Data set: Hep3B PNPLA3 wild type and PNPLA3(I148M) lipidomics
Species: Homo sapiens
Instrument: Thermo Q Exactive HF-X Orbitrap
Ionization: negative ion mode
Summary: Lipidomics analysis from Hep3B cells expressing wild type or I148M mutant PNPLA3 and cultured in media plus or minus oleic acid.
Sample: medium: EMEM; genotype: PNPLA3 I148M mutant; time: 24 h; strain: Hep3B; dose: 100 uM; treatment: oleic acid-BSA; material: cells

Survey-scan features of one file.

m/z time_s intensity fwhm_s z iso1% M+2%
748.6470 1115 1.5e5 5 1 58 -
916.7022 1115 1.3e5 37 1 57 23
595.5677 1115 4.9e4 127 - - -
849.6789 1116 4.7e4 21 - - -
1345.9170 1117 5.8e4 12 1 88 -
1393.9134 1118 7.1e4 11 1 69 -
1371.9324 1120 3.7e5 13 1 81 36
790.6550 1120 3.5e5 6 1 53 15
848.6755 1120 9.5e4 23 - - -
712.6379 1120 8.0e4 5 - - -
1497.9757 1120 7.5e4 14 1 76 -
676.6621 1120 4.3e4 6 - - -
739.6583 1120 4.3e4 6 - - -
1435.9690 1121 7.9e4 8 1 74 37
629.4434 1121 6.0e4 12 - - -
890.6861 1122 9.4e4 22 1 50 -
312.1720 1122 4.3e4 59 - - -
698.4718 1123 8.8e4 10 2 81 -
1012.8148 1123 4.9e4 20 - - -
1419.9305 1123 2.5e5 10 1 74 -
1374.9425 1123 5.1e4 13 - - -
315.2539 1123 3.9e4 19 - - -
1487.9175 1124 7.4e4 12 1 107 45
1555.9042 1124 4.3e4 11 1 100 56
839.6186 1125 6.2e4 97 - - -
1011.8113 1127 5.8e4 22 - - -
1007.8974 1127 5.0e4 86 - - -
621.4754 1127 4.3e4 28 - - -
659.4542 1127 4.0e4 31 - - -
1513.9334 1128 1.1e5 9 1 90 47
711.4795 1128 1.1e5 10 2 92 -
1581.9203 1128 8.0e4 10 1 103 50
297.1621 1128 4.2e4 94 - - -
1445.9463 1129 3.7e5 9 1 86 -
1495.9604 1129 6.0e4 11 1 81 -
1649.9088 1129 4.7e4 7 1 82 -
846.7558 1129 4.3e4 6 - - -
902.7435 1129 4.0e4 4 - - -
1473.9773 1130 3.7e5 12 1 77 -
834.7562 1130 1.2e5 5 1 70 -
553.5020 1130 3.7e4 41 - - -
856.6805 1130 1.5e5 7 1 68 -
716.6163 1130 4.9e4 44 1 66 -
727.5998 1130 4.7e4 82 - - -
472.0820 1130 3.8e4 42 - - -
473.2825 1131 8.7e4 47 - - -
748.6187 1132 5.0e4 18 - - -
1385.9478 1133 8.7e4 9 1 82 42
1471.9615 1134 2.6e5 10 1 93 -
724.4867 1134 8.4e4 10 2 92 -
214.3934 1134 5.9e4 17 - - -
1607.9358 1135 5.5e4 8 1 83 54
1539.9496 1136 9.4e4 9 1 77 47
737.5804 1136 9.2e4 104 1 52 -
1411.9640 1137 2.2e5 10 - - -
747.6163 1137 2.0e5 136 - - -
724.6845 1137 5.4e4 8 - - -
214.3969 1138 5.8e4 21 - - -
1433.9437 1138 4.0e4 7 1 102 -
1412.9682 1139 1.9e5 10 1 53 -
967.8456 1139 4.4e4 5 1 82 -
1499.9885 1143 5.9e4 18 1 76 -
1437.9806 1144 1.7e5 10 1 92 55
504.9367 1144 6.5e4 12 - - -
1395.9295 1145 5.7e4 8 - - -
699.4793 1145 5.1e4 11 1 64 -
407.1686 1146 9.1e4 67 - - -
846.7564 1146 8.3e4 9 - - -
820.7408 1146 7.3e4 5 1 68 -
1373.9483 1147 2.1e5 11 1 78 36
822.7555 1147 7.0e4 5 1 51 -
1557.9208 1147 4.0e4 11 - - -
916.7590 1148 7.0e4 4 - - -
1489.9342 1148 6.3e4 15 1 84 56
551.5409 1149 2.1e5 87 - - -
1421.9458 1149 1.8e5 13 1 81 -
847.7596 1149 5.3e4 7 - - -
699.9808 1149 5.2e4 9 2 62 -
623.5985 1149 5.0e4 55 - - -
582.5309 1149 4.0e4 82 - - -
579.5721 1150 1.8e5 88 - - -
528.4697 1150 1.7e5 93 - - -
736.5850 1150 1.2e5 135 - - -
584.5329 1150 1.1e5 68 - - -
1583.9364 1150 9.2e4 9 1 108 43
511.4732 1150 4.6e4 29 - - -
248.9725 1151 3.2e5 207 - - -
712.4868 1151 1.4e5 11 2 104 -
485.4197 1151 1.0e5 88 - - -
761.6048 1151 4.4e4 65 - - -
1651.9209 1151 4.3e4 11 1 101 -
1515.9496 1152 1.4e5 9 1 89 42
552.5444 1152 8.6e4 82 - - -
1509.9299 1152 4.1e4 5 1 82 -
1475.9910 1153 3.4e5 14 1 78 -
583.5301 1153 2.7e5 66 - - -
1429.9919 1153 8.4e4 11 - - -
597.5457 1153 4.8e4 47 1 59 -
299.2590 1153 4.4e4 50 - - -
1609.9499 1153 6.5e4 13 - - -
221.1544 1153 5.8e4 48 - - -
486.0027 1153 3.8e4 23 - - -
293.1758 1154 3.0e5 204 - - -
1541.9637 1154 1.2e5 12 1 95 41
481.3323 1154 1.0e5 72 - - -
541.4834 1154 9.5e4 53 1 45 -
612.5640 1154 9.2e4 69 - - -
236.1051 1154 7.5e4 144 - - -
462.3226 1154 3.8e4 75 - - -
556.5012 1155 1.5e5 89 - - -
725.4946 1155 1.2e5 12 2 114 -
500.4385 1155 1.0e5 90 - - -
214.3967 1155 6.8e4 13 - - -
514.4542 1155 5.4e4 45 - - -
226.9110 1155 3.8e4 30 - - -
862.6853 1156 7.5e4 5 1 49 -
1610.9537 1156 6.9e4 11 1 50 -
708.6883 1157 5.9e4 4 - - -
566.5598 1158 9.9e4 74 - - -
1294.1252 1158 7.0e4 5 1 74 37
1677.9388 1158 3.9e4 10 - - -
1387.9619 1159 4.0e4 14 1 85 -
555.4982 1160 3.4e5 92 - - -
229.9055 1160 6.8e4 70 - - -
265.1477 1160 4.8e4 18 - - -
1413.9791 1160 1.5e5 12 1 82 40
640.5951 1160 6.2e4 60 - - -
455.4106 1160 5.7e4 103 - - -
557.5024 1161 3.9e4 37 - - -
297.0590 1162 4.7e4 86 - - -
1479.0127 1163 1.7e5 23 - - -
1439.9952 1164 1.9e5 10 1 91 48
1461.9766 1164 5.7e4 6 1 72 38
1500.9925 1164 4.4e4 15 - - -
280.8983 1164 4.2e4 24 - - -
248.8902 1165 1.3e5 13 - - -
248.9405 1165 5.5e4 34 - - -
227.0922 1165 5.3e4 69 - - -
556.8807 1165 5.0e4 9 - - -
848.7718 1165 4.9e4 5 1 62 -
368.8892 1165 4.1e4 9 - - -
482.3357 1165 4.1e4 67 - - -
578.8687 1165 3.9e4 21 - - -
472.9165 1165 3.7e4 12 - - -
650.8687 1166 5.4e4 7 - - -
367.9603 1166 5.2e4 10 - - -
488.8927 1166 5.0e4 9 - - -
386.9394 1166 4.2e4 13 - - -
588.8976 1167 1.1e5 20 - - -
580.5755 1167 8.4e4 83 - - -
214.3930 1167 7.6e4 23 - - -
822.7558 1167 5.6e4 5 - - -
510.8811 1167 5.5e4 10 - - -
688.9572 1167 4.2e4 78 - - -
504.9365 1168 1.4e5 9 - - -
249.0354 1168 1.2e5 11 - - -
656.8851 1168 8.2e4 13 - - -
604.8717 1168 5.1e4 18 - - -
1466.0092 1169 6.1e4 9 1 65 -
1592.3761 1169 6.5e4 5 1 79 54
1014.8294 1169 5.3e4 22 - - -
273.9804 1169 4.5e4 19 - - -
624.8682 1169 4.4e4 20 - - -
645.1505 1169 4.1e4 59 - - -
565.5564 1170 2.3e5 91 - - -
1375.9625 1170 1.1e5 11 - - -
1095.8545 1170 4.0e4 10 - - -
859.5867 1171 1.2e5 10 - - -
1404.9895 1171 7.5e4 9 - - -
995.8753 1172 1.6e5 6 1 97 37
713.4946 1172 1.0e5 11 2 92 -
294.1792 1172 6.1e4 80 - - -
777.6338 1172 3.7e4 9 - - -
839.6189 1173 4.7e4 7 1 78 -
1585.9511 1174 7.9e4 12 1 76 42
1376.9659 1174 7.5e4 12 1 50 -
1013.8260 1174 5.9e4 23 - - -
611.5615 1175 1.7e5 72 - - -
1517.9630 1175 1.1e5 12 1 75 42
667.6231 1175 8.5e4 17 - - -
300.9195 1175 4.6e4 25 - - -
239.1287 1175 4.5e4 41 - - -
529.4717 1175 4.1e4 32 - - -
216.9805 1175 3.8e4 66 - - -
1294.1262 1175 3.7e4 4 1 110 -
1449.9766 1176 3.5e5 12 1 80 -
1403.9853 1176 2.0e5 12 - - -
499.4353 1177 3.1e5 69 - - -
726.5028 1177 1.2e5 11 2 106 -
513.4510 1177 1.1e5 18 - - -
1611.9654 1177 5.4e4 15 1 139 61
1491.9533 1177 5.3e4 15 1 100 -
1475.9920 1178 3.1e5 11 1 93 72
1543.9779 1178 1.2e5 11 1 79 44
244.9005 1178 1.1e5 96 - - -
290.8655 1178 5.3e4 9 - - -
299.9189 1179 3.4e5 71 - - -
280.9829 1179 6.6e4 219 - - -
222.8778 1180 1.8e5 53 - - -
216.8791 1180 1.1e5 20 - - -
